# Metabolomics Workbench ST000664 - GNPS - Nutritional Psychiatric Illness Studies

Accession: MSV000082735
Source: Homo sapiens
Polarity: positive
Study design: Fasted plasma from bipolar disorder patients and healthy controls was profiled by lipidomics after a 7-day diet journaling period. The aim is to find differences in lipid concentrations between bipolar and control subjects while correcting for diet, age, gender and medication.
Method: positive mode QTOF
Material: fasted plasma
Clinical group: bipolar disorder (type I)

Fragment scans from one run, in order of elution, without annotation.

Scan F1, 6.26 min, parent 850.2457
peak_mz	abundance (%)
184.0721	11
281.0519	12
341.0111	10
355.0678	56
371.0986	33
429.0861	21
445.1178	17
815.1962	10
815.2289	9
850.2429	100

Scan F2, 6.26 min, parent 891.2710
peak_mz	abundance (%)
184.0736	30
614.5772	5
832.5585	39
832.5988	30
833.5596	58
833.5966	100
891.2668	16

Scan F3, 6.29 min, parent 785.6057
peak_mz	abundance (%)
124.9995	3
184.0731	100
185.0762	44
186.0773	32
187.0806	4
783.0544	6

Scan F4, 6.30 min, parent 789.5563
peak_mz	abundance (%)
184.0722	44
478.3300	100
502.3256	86
526.3281	95
604.5380	30
661.4185	47
661.9158	20
758.5602	21
759.5663	19
782.5610	26

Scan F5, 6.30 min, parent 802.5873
peak_mz	abundance (%)
184.0737	23
219.1728	2
478.3260	2
479.3344	1
526.3248	1
674.4344	1
758.5541	1
759.5900	1
782.5632	26
802.5897	100

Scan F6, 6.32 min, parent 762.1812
peak_mz	abundance (%)
86.0978	2
124.9998	5
184.0732	100
185.0764	42
186.0776	35
187.0818	7
759.1150	2
759.5735	2
760.1264	2

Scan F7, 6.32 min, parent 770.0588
peak_mz	abundance (%)
184.0738	18
579.5325	16
580.5371	100
581.5414	46
597.4864	5
721.4778	6
752.5510	5
758.5670	42
759.5710	33
770.0574	4

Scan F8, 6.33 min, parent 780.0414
peak_mz	abundance (%)
124.9984	1
184.0737	58
185.0762	7
186.0808	1
575.5054	2
597.4821	8
721.4795	9
758.5677	61
759.5709	100
760.5737	50

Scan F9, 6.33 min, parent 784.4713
peak_mz	abundance (%)
86.0977	2
124.9999	4
184.0732	100
185.0765	44
186.0779	19
782.0566	8

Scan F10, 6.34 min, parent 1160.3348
peak_mz	abundance (%)
184.0714	10
721.4738	5
745.4807	6
758.5623	76
759.5623	7
780.5486	100
781.5487	6
782.5641	43
804.5450	54
1160.3367	42

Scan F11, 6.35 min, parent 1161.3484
peak_mz	abundance (%)
184.0736	10
758.5651	64
759.5734	11
780.5508	12
781.5512	9
782.5673	100
783.5695	12
804.5445	6
806.5634	5
1161.3418	8

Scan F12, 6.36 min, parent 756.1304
peak_mz	abundance (%)
125.0000	4
184.0727	100
185.0732	3
185.0821	2
731.5838	3
731.6220	3
735.5516	4

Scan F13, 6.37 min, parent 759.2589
peak_mz	abundance (%)
86.0983	4
125.0006	9
184.0734	100
184.8504	2
184.9631	5
185.0761	29
496.3394	3
497.3430	3
576.5068	2
757.1345	13

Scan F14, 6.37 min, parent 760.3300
peak_mz	abundance (%)
86.0978	3
125.0003	6
184.0733	100
185.0762	49
186.0778	23
497.3426	2
498.3436	1
758.1315	9

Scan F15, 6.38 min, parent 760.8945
peak_mz	abundance (%)
86.0978	3
125.0002	7
184.0732	100
185.0760	56
186.0778	30
497.3413	2
498.3461	2
577.5092	1
758.1290	11

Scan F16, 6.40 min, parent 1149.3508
peak_mz	abundance (%)
184.0729	8
758.5681	100
759.5705	13
760.5751	2
780.5511	9
781.5536	8
782.5660	51
783.5708	4
1149.3428	5

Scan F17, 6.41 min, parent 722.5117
peak_mz	abundance (%)
184.0724	7
185.0753	2
266.2906	1
279.2653	2
359.2579	23
364.2610	10
482.2674	3
581.4763	2
581.4973	6
722.5211	100

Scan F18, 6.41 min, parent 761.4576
peak_mz	abundance (%)
125.0003	3
184.0739	100
185.0770	46
186.0782	34
187.0816	5
759.1379	5

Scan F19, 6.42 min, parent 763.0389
peak_mz	abundance (%)
86.0975	4
125.0008	7
184.0732	100
185.0771	53
186.0782	54
187.0807	14
188.0837	5
600.5459	5

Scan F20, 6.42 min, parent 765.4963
peak_mz	abundance (%)
184.0737	1
579.5335	18
580.5377	90
623.4988	8
624.5058	100

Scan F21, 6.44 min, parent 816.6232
peak_mz	abundance (%)
184.0736	14
758.5676	100
808.5837	2
816.6193	15

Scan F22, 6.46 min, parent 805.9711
peak_mz	abundance (%)
184.0732	83
622.4895	6
623.4997	8
747.4949	9
747.5674	27
758.5729	6
759.5715	7
784.5836	84
785.5856	100
786.5911	24

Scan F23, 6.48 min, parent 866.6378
peak_mz	abundance (%)
184.0735	11
808.5844	100
866.6371	15

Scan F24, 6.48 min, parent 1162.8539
peak_mz	abundance (%)
184.0730	15
758.5669	100
759.5730	49
782.5704	28
783.5709	16
784.5793	46
785.5869	20
808.5849	31
809.5869	17
1162.8524	8

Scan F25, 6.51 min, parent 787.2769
peak_mz	abundance (%)
124.9998	3
184.0736	100
185.0764	37
186.0778	23
187.0812	2
772.5881	4
784.5853	5
785.0585	3

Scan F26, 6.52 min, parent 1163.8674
peak_mz	abundance (%)
184.0735	10
758.5657	54
759.5718	28
760.5782	3
782.5616	2
784.5831	100
785.5857	59
786.5863	2

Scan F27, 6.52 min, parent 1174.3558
peak_mz	abundance (%)
184.0726	10
746.5681	23
758.5641	27
772.5830	8
780.5439	18
782.5664	13
784.5823	100
785.5883	14
806.5644	38
1174.3553	19

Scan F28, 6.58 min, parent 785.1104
peak_mz	abundance (%)
86.0978	3
125.0003	7
166.0627	1
184.0733	100
185.0761	18
496.3381	2
782.0627	4
783.0624	6

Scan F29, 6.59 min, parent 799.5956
peak_mz	abundance (%)
184.0730	22
185.0759	5
186.0780	3
772.5823	4
773.5858	4
784.5803	20
785.5836	17
796.5812	19
797.5844	15
799.5903	100

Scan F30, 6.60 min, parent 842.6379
peak_mz	abundance (%)
184.0733	12
784.5814	100
842.6354	13

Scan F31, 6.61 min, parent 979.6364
peak_mz	abundance (%)
184.0731	8
185.0753	1
784.5801	16
785.5859	100

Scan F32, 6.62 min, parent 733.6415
peak_mz	abundance (%)
86.0974	1
124.9993	3
184.0730	100
185.0760	38
186.0771	16
715.5984	6
731.2554	3

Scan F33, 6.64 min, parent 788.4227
peak_mz	abundance (%)
184.0730	80
185.0764	26
186.0778	22
729.4792	100
772.5840	25
773.5831	42
774.5898	27
784.5844	23
785.5889	41
786.5874	28

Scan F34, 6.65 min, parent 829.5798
peak_mz	abundance (%)
184.0728	24
646.5561	2
710.4862	2
770.4900	3
770.5453	2
771.5903	7
771.6171	2
784.5772	3
784.5999	2
829.5676	100

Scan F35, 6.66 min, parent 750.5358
peak_mz	abundance (%)
184.0735	2
364.2619	4
365.2645	7
366.2672	3
385.2739	8
386.2780	15
387.2809	12
510.2757	1
609.5209	27
750.5370	100

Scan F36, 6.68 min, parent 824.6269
peak_mz	abundance (%)
184.0730	18
185.0750	1
766.5724	100

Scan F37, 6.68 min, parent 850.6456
peak_mz	abundance (%)
184.0731	12
792.5870	100
850.6353	18

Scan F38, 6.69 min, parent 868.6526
peak_mz	abundance (%)
184.0730	10
809.5836	1
810.5978	100
868.6487	18

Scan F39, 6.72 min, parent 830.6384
peak_mz	abundance (%)
184.0732	13
647.4994	2
771.4886	2
772.5836	100
830.6362	23

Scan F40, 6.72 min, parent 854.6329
peak_mz	abundance (%)
184.0728	10
795.5956	1
796.5849	100
854.6339	22

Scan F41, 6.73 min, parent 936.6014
peak_mz	abundance (%)
184.0728	11
742.5718	100
936.6008	33

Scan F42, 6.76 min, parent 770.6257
peak_mz	abundance (%)
125.0002	2
184.0737	100
185.0765	28
186.0777	10
629.5359	4
760.5824	28
761.5861	53
762.5884	50
763.5921	17
768.1257	3

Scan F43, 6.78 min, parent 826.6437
peak_mz	abundance (%)
184.0735	14
768.5875	100
826.6379	17

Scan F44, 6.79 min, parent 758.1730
peak_mz	abundance (%)
86.0971	1
124.9998	3
184.0731	100
185.0760	7
740.6139	1
756.1577	2

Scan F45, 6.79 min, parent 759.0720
peak_mz	abundance (%)
86.0970	2
124.9995	3
184.0731	100
185.0760	12
186.0777	1
740.6160	1
756.5547	1
757.5516	1

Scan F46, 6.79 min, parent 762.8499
peak_mz	abundance (%)
86.0977	3
124.9999	6
184.0731	100
185.0762	56
186.0776	28
497.3427	2
498.3430	2
579.5278	1
760.1370	12

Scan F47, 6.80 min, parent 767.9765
peak_mz	abundance (%)
124.9997	2
184.0734	100
185.0759	2
626.5182	3
627.5349	10
757.6271	2
758.5670	13
760.5840	14
761.5865	2
766.1268	3

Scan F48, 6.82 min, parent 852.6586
peak_mz	abundance (%)
184.0728	12
794.6031	100
852.6562	12

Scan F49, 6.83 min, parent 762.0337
peak_mz	abundance (%)
86.0978	3
125.0003	6
166.0627	1
184.0735	100
185.0766	29
186.0777	3
497.3442	1
759.1331	4

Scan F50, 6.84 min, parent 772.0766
peak_mz	abundance (%)
184.0735	100
185.0768	8
599.5006	7
600.5016	5
723.4886	7
724.4932	8
760.5841	57
761.5833	57
762.5805	4
772.0791	11

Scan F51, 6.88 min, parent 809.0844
peak_mz	abundance (%)
184.0731	100
185.0776	4
625.5140	3
749.5054	6
750.5282	3
786.5957	8
787.5982	12
788.6077	17
789.6039	10
809.0741	4

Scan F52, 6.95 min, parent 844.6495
peak_mz	abundance (%)
184.0737	12
786.5995	100
844.6511	15

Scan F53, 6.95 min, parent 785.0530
peak_mz	abundance (%)
86.0968	2
124.9996	3
184.0732	100
185.0770	8
186.0776	2
599.4985	1
760.5881	5
761.5887	6
782.5641	6
783.0610	2

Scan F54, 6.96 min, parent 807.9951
peak_mz	abundance (%)
184.0732	45
185.0757	5
625.5187	2
749.5043	3
786.5988	82
787.6016	100
788.6052	35

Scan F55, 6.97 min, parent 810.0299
peak_mz	abundance (%)
86.0974	2
124.9999	6
184.0730	100
524.3694	4
526.3280	2
626.5193	1
750.5124	1
786.6000	3
787.6041	3
807.9891	12

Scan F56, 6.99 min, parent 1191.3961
peak_mz	abundance (%)
184.0729	9
760.5834	1
786.5986	100
787.5976	16
788.5994	2
808.5835	9
809.5830	9
810.5964	56
811.5991	6
1191.3876	6

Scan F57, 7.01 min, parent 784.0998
peak_mz	abundance (%)
124.9993	2
184.0726	100
185.0756	6
760.5842	2
762.5917	2
763.5907	2
782.5623	3

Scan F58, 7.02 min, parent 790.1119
peak_mz	abundance (%)
124.9993	4
184.0728	100
185.0755	37
186.0771	29
187.0790	4
605.5460	4
649.5158	4
775.6066	4
786.5947	5
787.5955	7

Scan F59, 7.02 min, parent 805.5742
peak_mz	abundance (%)
184.0737	8
185.0755	2
502.3293	12
506.3581	9
603.5367	4
663.4305	4
782.5842	2
783.5702	2
786.6030	6
805.5693	100

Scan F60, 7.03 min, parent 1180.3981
peak_mz	abundance (%)
184.0729	10
760.5839	1
786.5970	100
787.5976	94
788.5983	31
810.5972	3
836.6102	2

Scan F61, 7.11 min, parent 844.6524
peak_mz	abundance (%)
184.0738	11
784.0710	1
786.5970	100
844.6511	14

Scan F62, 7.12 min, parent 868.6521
peak_mz	abundance (%)
184.0734	10
810.5978	100
868.6511	16

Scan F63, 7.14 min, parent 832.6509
peak_mz	abundance (%)
184.0730	15
627.5360	1
649.5143	16
773.5032	18
774.5984	100
810.6033	2
811.6041	2
812.6128	5
813.6226	1

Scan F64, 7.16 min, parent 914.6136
peak_mz	abundance (%)
184.0732	13
720.5862	100
746.6140	2
773.5037	2
786.6134	2
812.5941	2
813.6166	2
815.6309	3
832.5759	7
870.5601	1

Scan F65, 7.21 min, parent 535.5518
peak_mz	abundance (%)
252.2694	11
253.2716	9
264.2685	94
265.2720	100
270.2776	2
271.2831	2
282.2791	13
283.2816	14
505.5194	7
517.5161	22

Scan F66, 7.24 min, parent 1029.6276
peak_mz	abundance (%)
184.0711	2
652.5422	2
775.5280	4
776.5192	4
776.5347	2
812.6212	9
834.5997	12
835.6013	100
1029.6125	7
1029.6393	11

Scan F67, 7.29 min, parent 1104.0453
peak_mz	abundance (%)
264.2654	8
282.2798	1
516.5154	5
534.5219	100
552.5348	43
762.6061	1
1044.6042	1
1104.0586	27

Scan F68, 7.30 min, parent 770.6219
peak_mz	abundance (%)
184.0736	100
502.3279	3
629.5495	96
762.6004	3
768.1262	4

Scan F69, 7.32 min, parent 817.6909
peak_mz	abundance (%)
184.0737	29
465.3461	2
758.5221	2
758.5619	1
759.5630	8
759.6356	100

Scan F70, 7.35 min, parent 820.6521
peak_mz	abundance (%)
184.0732	17
762.5977	100

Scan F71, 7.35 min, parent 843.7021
peak_mz	abundance (%)
184.0734	19
785.5797	2
785.6517	100
843.7006	17

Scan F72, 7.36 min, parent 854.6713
peak_mz	abundance (%)
184.0735	11
796.6198	100
854.6714	14

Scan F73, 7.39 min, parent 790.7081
peak_mz	abundance (%)
124.9993	3
184.0733	100
185.0763	39
186.0776	16
788.0870	7
788.6138	2

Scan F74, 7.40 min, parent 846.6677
peak_mz	abundance (%)
184.0735	12
788.6133	100
846.6619	17

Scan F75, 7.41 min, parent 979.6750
peak_mz	abundance (%)
184.0728	12
785.6507	100
788.6188	2
979.6793	18

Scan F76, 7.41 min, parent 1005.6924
peak_mz	abundance (%)
184.0728	12
810.5922	2
811.5930	6
811.6679	100
1005.6963	19

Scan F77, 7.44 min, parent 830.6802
peak_mz	abundance (%)
184.0733	13
772.6186	100

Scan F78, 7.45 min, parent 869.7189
peak_mz	abundance (%)
184.0730	17
793.6582	1
810.5981	1
811.5617	1
811.6623	100
869.7139	15

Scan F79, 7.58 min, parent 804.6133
peak_mz	abundance (%)
184.0736	30
387.2882	4
444.3242	3
621.4796	4
663.5685	5
745.4755	6
746.6008	100
773.6607	4
795.6390	6
796.6350	4

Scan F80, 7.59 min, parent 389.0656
peak_mz	abundance (%)
116.9683	27
134.9787	4
152.9882	2
195.0361	100
329.0093	2
371.0546	16
389.0679	6

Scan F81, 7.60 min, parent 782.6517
peak_mz	abundance (%)
184.0731	90
262.2513	20
280.2643	4
584.5746	11
599.5020	7
602.5847	49
620.5991	7
641.5723	8
723.5158	16
764.6338	100

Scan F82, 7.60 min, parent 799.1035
peak_mz	abundance (%)
86.0972	1
124.9997	2
184.0730	100
185.0741	1
217.0173	4
411.0459	8
605.0722	2
781.6647	3
788.5938	1
799.1021	4

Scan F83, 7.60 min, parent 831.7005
peak_mz	abundance (%)
184.0731	34
773.6484	93
831.6917	100

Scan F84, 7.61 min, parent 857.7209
peak_mz	abundance (%)
184.0730	17
798.6343	2
799.6584	100

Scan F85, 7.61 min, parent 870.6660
peak_mz	abundance (%)
184.0730	10
811.5658	3
811.6677	1
812.6149	100

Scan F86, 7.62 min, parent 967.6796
peak_mz	abundance (%)
184.0728	14
773.6476	100
788.6120	1
810.5834	1
967.6770	24

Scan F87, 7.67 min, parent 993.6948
peak_mz	abundance (%)
184.0731	12
798.6386	1
799.6656	100
993.6940	21

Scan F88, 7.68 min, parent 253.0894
peak_mz	abundance (%)
59.0629	43
88.9375	2
114.9520	2
116.9684	66
134.9791	6
152.9889	3
195.0358	100
253.0884	12

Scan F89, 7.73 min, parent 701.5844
peak_mz	abundance (%)
59.0622	28
184.0748	1
338.2663	1
429.3738	2
429.3873	1
538.5131	1
603.5079	3
641.4892	1
701.5779	100

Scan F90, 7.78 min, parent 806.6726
peak_mz	abundance (%)
184.0734	19
386.2786	1
389.3076	2
418.3115	1
586.5930	2
604.5948	1
665.5831	2
748.6180	100
777.1147	2

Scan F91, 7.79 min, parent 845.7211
peak_mz	abundance (%)
184.0738	20
769.6543	1
787.6653	100
845.7189	14

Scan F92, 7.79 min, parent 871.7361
peak_mz	abundance (%)
184.0738	18
795.6709	2
811.0683	1
813.6808	100
871.7347	13

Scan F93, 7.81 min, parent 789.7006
peak_mz	abundance (%)
124.9997	3
184.0739	100
185.0768	33
186.0781	13
771.6621	7
787.1310	4

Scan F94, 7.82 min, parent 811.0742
peak_mz	abundance (%)
184.0732	67
626.5844	12
627.5872	65
628.5927	6
750.5707	13
751.5778	100
752.5872	18
776.5822	2
787.6658	13
808.5773	2

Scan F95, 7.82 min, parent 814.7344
peak_mz	abundance (%)
86.0984	2
125.0005	6
184.0736	100
185.0766	40
613.6091	1
737.6016	1
796.6752	18
812.0682	10

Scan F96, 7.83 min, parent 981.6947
peak_mz	abundance (%)
184.0735	14
787.5964	1
787.6663	100
981.6946	21

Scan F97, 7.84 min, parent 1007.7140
peak_mz	abundance (%)
184.0734	12
813.6816	100
1007.7097	21

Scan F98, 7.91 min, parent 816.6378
peak_mz	abundance (%)
184.0735	100
185.0764	19
186.0776	14
654.6356	3
758.5665	54
798.6807	3
814.0503	3

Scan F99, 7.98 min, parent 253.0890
peak_mz	abundance (%)
59.0630	42
88.9378	2
114.9526	2
116.9685	66
134.9777	5
152.9899	3
195.0369	100
253.0915	11

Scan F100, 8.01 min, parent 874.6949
peak_mz	abundance (%)
184.0734	29
185.0740	1
575.5005	2
577.5191	2
601.5209	2
815.5754	2
815.6821	2
815.7184	1
816.6462	100

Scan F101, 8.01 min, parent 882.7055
peak_mz	abundance (%)
184.0731	10
824.6503	100
882.7026	17

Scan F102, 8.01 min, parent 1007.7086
peak_mz	abundance (%)
184.0730	13
710.5774	2
813.6821	100
1007.7059	22

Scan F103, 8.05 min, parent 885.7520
peak_mz	abundance (%)
184.0731	13
825.6749	4
826.6641	2
827.6949	100
885.7399	15

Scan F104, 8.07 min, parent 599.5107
peak_mz	abundance (%)
59.0630	21
195.0382	1
236.2327	4
264.2741	3
325.2811	4
510.4090	6
564.5026	10
599.5125	100

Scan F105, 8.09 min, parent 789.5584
peak_mz	abundance (%)
116.9684	3
125.0000	2
184.0734	100
185.0759	11
186.0777	4
195.0361	83
771.6732	2
789.5569	16

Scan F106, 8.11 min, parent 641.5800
peak_mz	abundance (%)
339.2900	21
340.2929	42
341.2972	48
342.2978	22
371.0559	3
604.5366	6
605.5411	4
606.5463	100
624.5624	10
641.5819	69

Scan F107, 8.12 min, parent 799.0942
peak_mz	abundance (%)
184.0738	64
217.0172	23
264.2681	34
411.0458	35
600.6046	20
605.0770	14
618.6147	53
619.6119	8
780.6708	100
781.6681	30

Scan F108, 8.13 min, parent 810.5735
peak_mz	abundance (%)
184.0733	67
262.2526	18
264.2686	4
612.6064	12
627.5876	12
630.6171	42
648.6271	5
669.6225	4
751.5792	25
792.6692	100

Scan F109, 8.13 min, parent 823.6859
peak_mz	abundance (%)
640.6001	53
764.5924	100
821.0193	2

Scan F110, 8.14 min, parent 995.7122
peak_mz	abundance (%)
184.0735	12
801.6828	100
995.7059	25

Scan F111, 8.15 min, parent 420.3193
peak_mz	abundance (%)
162.9465	14
222.0211	4
264.2679	8
313.0023	5
325.0406	7
355.0925	4
385.3385	4
411.3170	26
411.8171	4
420.3210	100

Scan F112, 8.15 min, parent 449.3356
peak_mz	abundance (%)
59.0623	100
116.9672	14
117.9773	6
162.9524	11
195.0329	23
253.0950	8
255.1468	8
419.3194	11
420.3149	54
449.3380	66

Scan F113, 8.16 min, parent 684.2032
peak_mz	abundance (%)
207.0350	2
221.0843	5
266.9985	2
281.0489	3
341.0185	18
355.0685	13
359.0301	2
400.9823	2
429.0874	31
684.2013	100

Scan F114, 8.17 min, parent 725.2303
peak_mz	abundance (%)
59.0631	14
427.0123	10
542.4854	2
579.5323	3
603.0377	9
621.0431	22
643.5295	14
665.0134	3
722.8791	2
725.2276	100

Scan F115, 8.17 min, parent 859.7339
peak_mz	abundance (%)
184.0733	20
801.6846	100
859.7278	18

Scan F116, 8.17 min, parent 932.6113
peak_mz	abundance (%)
219.1743	47
255.1369	32
311.1981	31
764.4279	14
820.5167	14
874.6708	100
876.5136	12
876.5475	61
932.5981	54
932.6230	35

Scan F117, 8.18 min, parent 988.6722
peak_mz	abundance (%)
219.1740	49
255.1400	40
311.2025	56
764.4330	30
794.6048	29
820.5056	20
876.5569	34
903.6412	19
932.5838	24
932.6224	100

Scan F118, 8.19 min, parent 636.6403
peak_mz	abundance (%)
59.0632	18
252.2640	1
264.2697	3
337.2704	9
339.2884	12
600.6227	2
601.5200	29
618.6204	15
619.5312	3
636.6378	100
